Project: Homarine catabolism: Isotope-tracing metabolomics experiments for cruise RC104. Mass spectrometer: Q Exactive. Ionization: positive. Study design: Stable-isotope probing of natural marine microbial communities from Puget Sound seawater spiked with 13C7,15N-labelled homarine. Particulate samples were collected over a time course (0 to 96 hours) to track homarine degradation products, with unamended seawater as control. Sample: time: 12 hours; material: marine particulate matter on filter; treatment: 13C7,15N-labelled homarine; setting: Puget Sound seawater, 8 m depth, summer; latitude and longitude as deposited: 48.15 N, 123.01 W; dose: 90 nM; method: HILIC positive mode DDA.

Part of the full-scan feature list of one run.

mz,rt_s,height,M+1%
99.0921,971,7.9e3,-
73.0780,971,7.1e3,-
183.0284,972,8.7e3,-
117.0661,972,7.7e3,-
184.1809,972,7.3e3,-
290.2689,974,7.0e3,-
136.9463,975,8.0e3,-
114.9556,976,7.0e3,-
198.1278,978,7.1e3,-
324.2169,979,9.9e3,-
99.9711,981,8.0e3,-
88.0885,982,7.5e3,-
355.3681,984,6.7e3,-
112.9316,984,6.7e3,-
123.0489,985,9.0e3,-
145.0188,985,7.5e3,-
138.9873,986,7.1e3,-
222.9172,988,7.0e3,-
225.0206,990,9.1e3,-
304.9020,990,6.8e3,-
189.1598,992,2.7e4,-
180.1092,992,1.2e4,-
203.0067,992,1.0e4,-
215.1456,992,8.5e3,-
289.9172,992,6.9e3,-
117.0662,992,6.6e3,-
103.0507,993,7.0e3,-
147.0078,993,6.7e3,-
165.0640,998,1.1e4,-
226.1802,998,8.0e3,-
165.1468,998,7.3e3,-
177.0871,998,7.3e3,-
137.9804,1000,9.3e3,-
199.1694,1002,9.1e3,-
166.0498,1002,7.3e3,-
123.0490,1002,6.7e3,-
406.9172,1003,1.6e4,-
183.0285,1003,8.8e3,-
115.0869,1004,1.6e4,-
384.4028,1004,1.2e4,-
81.5212,1004,7.2e3,-
234.1336,1004,6.7e3,-
159.1129,1006,2.0e4,-
450.9072,1006,9.1e3,-
132.9660,1006,6.7e3,-
273.9397,1007,7.9e3,-
188.9234,1010,1.1e4,-
215.9493,1010,7.0e3,-
137.9805,1012,8.8e3,-
142.0864,1014,9.4e3,-
83.0152,1014,8.2e3,-
175.9524,1014,7.1e3,-
218.9489,1014,6.7e3,-
114.9556,1015,8.8e3,-
143.0302,1015,6.9e3,-
297.9131,1015,6.7e3,-
90.5264,1018,1.7e4,-
267.9764,1018,8.4e3,-
229.9499,1020,1.3e4,-
76.0764,1020,6.9e3,-
263.9103,1024,1.7e4,-
303.9288,1024,8.9e3,-
290.2689,1024,7.0e3,-
109.1016,1024,6.8e3,-
136.9710,1026,1.2e4,-
236.8936,1026,1.0e4,-
198.0118,1026,8.2e3,-
298.1258,1027,1.0e4,-
141.1135,1027,6.9e3,-
199.0061,1028,2.4e4,-
125.0711,1031,1.5e4,-
243.2068,1031,7.7e3,-
239.9641,1032,3.4e4,-
94.5471,1032,1.7e4,-
453.8443,1032,1.1e4,-
289.9171,1032,6.7e3,-
142.9481,1034,7.5e3,-
96.0530,1034,7.0e3,-
215.1457,1035,8.2e3,-
156.9455,1035,7.7e3,-
150.0267,1035,7.6e3,-
234.0770,1035,7.4e3,-
212.9384,1035,6.7e3,-
106.9719,1038,7.5e3,-
381.8683,1038,7.1e3,-
111.5411,1038,6.9e3,-
256.9757,1041,2.7e4,-
183.0284,1041,8.8e3,-
333.9070,1041,8.1e3,-
409.8805,1041,7.5e3,-
181.0309,1042,3.7e4,-
362.9274,1042,1.9e4,-
179.0637,1042,7.4e3,-
189.9700,1042,7.3e3,-
142.9963,1042,6.8e3,-
178.1227,1044,8.2e3,-
88.0888,1044,7.4e3,-
166.0711,1047,1.0e4,-
218.9842,1049,1.7e4,-
305.9403,1049,9.6e3,-
